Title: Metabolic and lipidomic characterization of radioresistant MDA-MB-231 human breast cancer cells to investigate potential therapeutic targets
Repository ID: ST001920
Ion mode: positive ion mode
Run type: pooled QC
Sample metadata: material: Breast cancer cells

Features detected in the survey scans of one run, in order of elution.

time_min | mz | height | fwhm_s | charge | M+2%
1.00 | 590.5 | 1.8e4 | 8 | - | -
1.00 | 1041.9 | 1.6e4 | 1 | - | -
1.00 | 592.0 | 2.2e4 | 7 | - | -
1.00 | 843.9 | 1.9e4 | 1 | - | -
1.00 | 504.7 | 1.8e4 | 2 | - | -
1.00 | 598.6 | 1.7e4 | 3 | - | -
1.01 | 684.1 | 2.0e4 | 5 | - | -
1.01 | 822.2 | 1.8e4 | 12 | - | -
1.01 | 774.5 | 2.0e4 | 6 | - | -
1.01 | 611.5 | 2.0e4 | 2 | - | -
1.01 | 798.3 | 1.9e4 | 3 | - | -
1.01 | 793.1 | 1.7e4 | 7 | - | -
1.01 | 1009.3 | 3.4e4 | 8 | - | -
1.01 | 816.8 | 3.1e4 | 7 | - | -
1.01 | 577.2 | 2.2e4 | 5 | - | -
1.01 | 718.7 | 2.1e4 | 3 | - | -
1.01 | 580.0 | 1.9e4 | 3 | - | -
1.01 | 1036.8 | 1.8e4 | 5 | - | -
1.01 | 797.6 | 1.8e4 | 4 | - | -
1.01 | 606.5 | 1.8e4 | 2 | - | -
1.01 | 1169.5 | 1.7e4 | 4 | - | -
1.01 | 730.5 | 1.7e4 | 12 | - | -
1.01 | 598.2 | 1.6e4 | 8 | - | -
1.01 | 785.1 | 3.3e4 | 12 | - | -
1.01 | 595.9 | 2.3e4 | 1 | - | -
1.01 | 1014.8 | 2.0e4 | 4 | - | -
1.01 | 796.4 | 2.0e4 | 11 | - | -
1.01 | 768.6 | 1.8e4 | 1 | - | -
1.01 | 616.8 | 1.6e4 | 3 | - | -
1.01 | 562.8 | 3.1e4 | 1 | - | -
1.01 | 798.7 | 2.5e4 | 4 | - | -
1.01 | 826.7 | 1.8e4 | 2 | - | -
1.01 | 1168.8 | 1.6e4 | 1 | - | -
1.02 | 508.7 | 3.5e4 | 3 | - | -
1.02 | 768.4 | 3.0e4 | 4 | - | -
1.02 | 599.2 | 1.8e4 | 5 | - | -
1.02 | 615.4 | 1.6e4 | 3 | - | -
1.02 | 805.2 | 3.1e4 | 7 | - | -
1.02 | 844.9 | 1.8e4 | 2 | - | -
1.02 | 704.1 | 1.8e4 | 2 | - | -
1.02 | 616.4 | 1.6e4 | 1 | - | -
1.02 | 772.6 | 1.6e4 | 7 | - | -
1.02 | 592.4 | 2.2e4 | 11 | - | -
1.02 | 822.8 | 2.2e4 | 6 | - | -
1.02 | 607.4 | 2.0e4 | 1 | - | -
1.02 | 811.6 | 1.8e4 | 10 | - | -
1.02 | 640.9 | 1.7e4 | 13 | - | -
1.02 | 811.9 | 1.7e4 | 3 | - | -
1.02 | 705.4 | 1.6e4 | 3 | - | -
1.02 | 817.2 | 3.2e4 | 8 | - | -
1.02 | 815.3 | 2.4e4 | 10 | - | -
1.02 | 746.8 | 2.3e4 | 4 | - | -
1.02 | 792.6 | 1.9e4 | 6 | - | -
1.02 | 1015.1 | 1.7e4 | 4 | - | -
1.02 | 758.1 | 3.0e4 | 4 | - | -
1.02 | 719.6 | 2.2e4 | 7 | - | -
1.02 | 1168.4 | 2.0e4 | 6 | - | -
1.02 | 627.1 | 1.7e4 | 3 | 1 | -
1.02 | 795.5 | 1.7e4 | 8 | - | -
1.02 | 707.6 | 1.6e4 | 4 | 1 | -
1.02 | 813.7 | 1.6e4 | 2 | - | -
1.02 | 1032.8 | 1.6e4 | 5 | - | -
1.03 | 759.7 | 3.1e4 | 1 | - | -
1.03 | 823.8 | 2.2e4 | 9 | - | -
1.03 | 825.7 | 1.8e4 | 4 | - | -
1.03 | 835.6 | 1.7e4 | 2 | - | -
1.03 | 744.6 | 1.7e4 | 2 | - | -
1.03 | 595.9 | 2.0e4 | 5 | - | -
1.03 | 809.6 | 1.9e4 | 6 | - | -
1.03 | 825.1 | 1.9e4 | 12 | - | -
1.03 | 1033.7 | 1.8e4 | 6 | - | -
1.03 | 747.6 | 2.6e4 | 1 | - | -
1.03 | 585.1 | 2.6e4 | 6 | - | -
1.03 | 796.5 | 2.1e4 | 7 | - | -
1.03 | 584.4 | 1.6e4 | 1 | - | -
1.03 | 686.1 | 1.6e4 | 4 | - | -
1.03 | 986.2 | 1.6e4 | 3 | - | -
1.03 | 895.9 | 2.5e4 | 5 | - | -
1.03 | 797.3 | 2.3e4 | 7 | - | -
1.03 | 563.6 | 1.9e4 | 1 | - | -
1.03 | 625.5 | 1.6e4 | 5 | - | -
1.03 | 1044.3 | 1.6e4 | 2 | - | -
1.03 | 480.7 | 1.6e4 | 1 | - | -
1.03 | 1060.4 | 1.6e4 | 4 | - | -
1.03 | 821.1 | 2.1e4 | 5 | - | -
1.03 | 794.3 | 1.8e4 | 4 | - | -
1.03 | 684.0 | 1.6e4 | 4 | - | -
1.03 | 1039.5 | 1.6e4 | 4 | - | -
1.03 | 797.2 | 1.6e4 | 3 | - | -
1.04 | 1009.5 | 3.3e4 | 5 | - | -
1.04 | 782.5 | 2.7e4 | 5 | 1 | -
1.04 | 718.4 | 2.3e4 | 3 | - | -
1.04 | 823.4 | 2.1e4 | 1 | - | -
1.04 | 756.6 | 1.7e4 | 5 | - | -
1.04 | 1041.8 | 1.9e4 | 3 | - | -
1.04 | 772.6 | 1.7e4 | 17 | 1 | -
1.04 | 766.4 | 1.6e4 | 7 | - | -
1.04 | 578.8 | 3.5e4 | 2 | - | -
1.04 | 684.8 | 2.9e4 | 1 | - | -
1.04 | 821.4 | 2.3e4 | 12 | - | -
